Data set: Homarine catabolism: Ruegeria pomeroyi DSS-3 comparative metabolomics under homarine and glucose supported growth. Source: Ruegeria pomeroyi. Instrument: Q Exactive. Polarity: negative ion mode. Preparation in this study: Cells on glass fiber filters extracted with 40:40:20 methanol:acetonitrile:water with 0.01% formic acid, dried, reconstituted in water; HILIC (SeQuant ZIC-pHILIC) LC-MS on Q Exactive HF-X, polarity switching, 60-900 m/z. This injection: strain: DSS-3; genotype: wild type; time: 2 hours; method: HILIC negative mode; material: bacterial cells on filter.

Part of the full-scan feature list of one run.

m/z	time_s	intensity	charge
176.0820	970	3.6e4	-
146.0451	970	3.5e4	-
144.0556	971	1.0e5	-
84.9894	971	4.9e4	-
228.0886	971	4.4e4	-
262.9075	971	4.0e4	-
61.0162	972	7.5e4	-
238.9483	972	3.3e4	-
76.9867	973	5.3e4	-
101.0344	973	3.8e4	-
107.0370	973	3.7e4	-
176.9319	977	5.2e4	-
85.0394	977	3.4e4	-
128.0090	977	3.3e4	-
95.9789	978	2.8e5	-
209.0086	978	2.4e5	-
110.0235	978	4.6e4	-
112.0392	978	4.1e4	-
165.0184	979	1.1e5	-
156.0558	979	3.6e4	-
61.0268	979	3.5e4	-
280.9054	980	5.5e4	-
246.9296	982	7.9e4	-
135.0665	982	4.0e4	-
204.9126	982	4.0e4	-
151.0614	982	3.8e4	-
66.0085	983	1.4e5	-
69.0081	983	7.3e4	-
61.0260	983	4.2e4	-
162.0776	983	3.9e4	-
179.0567	983	3.9e4	-
155.0582	983	3.6e4	-
224.9059	984	3.4e4	-
140.9645	985	1.2e5	-
238.9482	985	3.5e4	-
158.0714	985	3.4e4	-
114.9329	987	5.3e4	-
74.9925	987	3.2e5	-
226.8442	987	3.8e4	-
105.9347	987	3.7e4	-
92.0322	987	3.7e4	-
146.0237	987	3.6e4	-
134.9596	987	3.3e4	-
68.9945	988	5.9e4	-
137.0457	988	4.6e4	-
151.0503	988	3.7e4	-
177.0409	989	3.7e4	-
92.0241	990	3.4e5	-
76.9867	990	5.9e4	-
146.0543	990	4.7e4	-
104.0241	990	4.4e4	-
126.0296	990	3.9e4	-
128.0090	991	3.5e4	-
239.1397	992	3.8e4	-
78.9656	998	3.2e4	-
77.9683	999	3.9e4	-
176.9319	1000	4.4e4	-
172.9760	1000	3.8e4	-
69.0081	1001	7.4e4	-
94.0034	1001	5.5e4	-
225.0890	1001	4.7e4	-
855.2544	1001	4.2e4	-
137.0457	1001	4.2e4	-
176.0821	1001	4.0e4	-
135.0665	1001	4.0e4	-
180.0771	1001	3.8e4	-
76.0027	1001	3.5e4	-
178.9332	1002	3.6e4	-
95.0601	1004	3.7e4	-
112.9361	1004	3.6e4	-
61.0164	1006	1.1e5	-
89.0132	1006	6.1e4	-
184.0620	1006	6.0e4	-
193.0723	1006	4.2e4	-
162.0776	1006	3.9e4	-
210.0780	1006	3.8e4	-
96.9684	1008	2.6e5	-
228.0695	1008	6.1e4	-
156.9955	1008	6.0e4	-
123.9009	1008	4.6e4	-
61.0174	1008	4.2e4	-
112.9844	1009	3.5e5	-
61.0266	1009	5.7e4	-
226.8432	1009	4.2e4	-
105.9347	1009	4.0e4	-
203.0932	1010	5.5e4	-
151.0616	1012	4.6e4	-
76.9687	1012	3.6e5	-
210.0589	1012	1.2e5	-
95.9789	1014	2.7e5	-
72.9918	1014	4.6e4	-
139.9744	1014	3.4e4	-
216.1347	1015	6.6e4	-
61.0031	1015	6.1e4	-
112.0391	1016	3.4e4	-
146.0451	1016	3.3e4	-
96.9762	1017	1.5e5	-
162.9591	1017	1.1e5	-
92.0493	1018	9.6e4	-
222.9145	1018	8.8e4	-
61.0358	1018	7.7e4	-
69.0081	1018	7.4e4	-
61.0063	1018	3.8e4	-
214.9332	1019	3.9e4	-
227.2011	1020	3.3e4	-
205.0725	1021	5.4e4	-
158.0463	1021	4.7e4	-
61.0160	1022	5.2e4	-
157.0111	1022	4.2e4	-
71.0125	1023	4.6e4	-
144.9744	1024	5.6e4	-
199.1697	1024	4.8e4	-
98.9546	1024	4.5e4	-
115.0752	1027	1.7e5	-
210.0779	1027	4.2e4	-
135.0665	1028	3.7e4	-
61.0081	1029	4.3e4	-
61.0257	1029	4.2e4	-
115.0024	1030	5.1e4	-
180.9573	1031	1.6e5	-
61.0158	1031	5.8e4	-
204.9125	1031	4.4e4	-
205.0725	1031	3.3e4	-
104.0241	1031	4.1e4	-
193.0724	1031	4.0e4	-
108.0191	1032	1.5e5	-
69.0081	1032	8.3e4	-
76.9867	1032	6.5e4	-
120.0191	1032	5.7e4	-
137.0457	1032	4.9e4	-
179.0565	1032	4.6e4	-
204.0883	1032	3.8e4	-
185.0822	1032	3.7e4	-
151.0503	1032	3.6e4	-
132.0191	1032	3.6e4	-
72.9918	1032	3.4e4	-
85.0394	1032	3.4e4	-
146.0349	1033	6.1e4	-
108.0384	1033	4.6e4	-
200.0935	1033	3.5e4	-
126.0297	1033	3.4e4	-
203.0932	1033	3.3e4	-
122.0347	1034	1.9e5	-
177.0773	1034	9.6e4	-
176.9317	1034	3.3e4	-
214.0810	1035	9.5e4	-
110.0234	1035	4.4e4	-
61.0166	1036	9.4e4	-
214.9332	1037	4.3e4	-
61.0358	1038	7.9e4	-
76.9687	1040	3.3e5	-
238.9482	1040	3.7e4	-
226.8426	1041	3.3e4	-
193.0724	1043	3.7e4	-
188.9536	1045	4.9e4	-
105.9347	1045	3.4e4	-
115.0752	1046	1.4e5	-
122.0348	1048	2.3e5	-
164.0819	1048	6.6e4	-
161.0823	1048	6.1e4	-
179.0566	1048	4.1e4	-
176.0820	1048	3.9e4	-
98.0235	1049	1.6e5	-
210.0779	1049	3.8e4	-
227.2012	1049	3.4e4	-
174.0665	1051	5.3e4	-
146.0543	1051	3.5e4	-
66.0085	1053	1.9e5	-
214.0811	1054	1.2e5	-
76.9867	1054	6.5e4	-
104.0241	1054	5.5e4	-
76.0027	1054	5.0e4	-
85.0394	1054	3.8e4	-
203.0932	1054	3.3e4	-
82.9597	1055	4.5e4	-
115.0752	1056	1.6e5	-
61.0006	1057	2.9e5	-
71.0125	1057	5.0e4	-
93.0183	1057	5.0e4	-
228.0695	1057	4.6e4	-
238.9482	1057	3.3e4	-
84.0271	1058	4.0e4	-
210.0588	1059	1.1e5	-
61.0260	1059	5.0e4	-
210.0782	1059	4.0e4	-
61.0086	1059	3.9e4	-
141.0004	1060	8.4e4	-
112.0140	1060	6.0e4	-
157.0112	1060	4.8e4	-
226.8389	1060	4.6e4	-
139.9744	1060	4.0e4	-
117.0909	1061	4.6e4	-
84.9894	1062	5.3e4	-
191.0568	1062	5.3e4	-
110.0235	1062	5.1e4	-
98.0347	1062	4.8e4	-
151.0503	1062	4.7e4	-
117.0446	1062	3.6e4	-
122.0348	1063	3.1e5	-
65.9973	1063	2.4e5	-
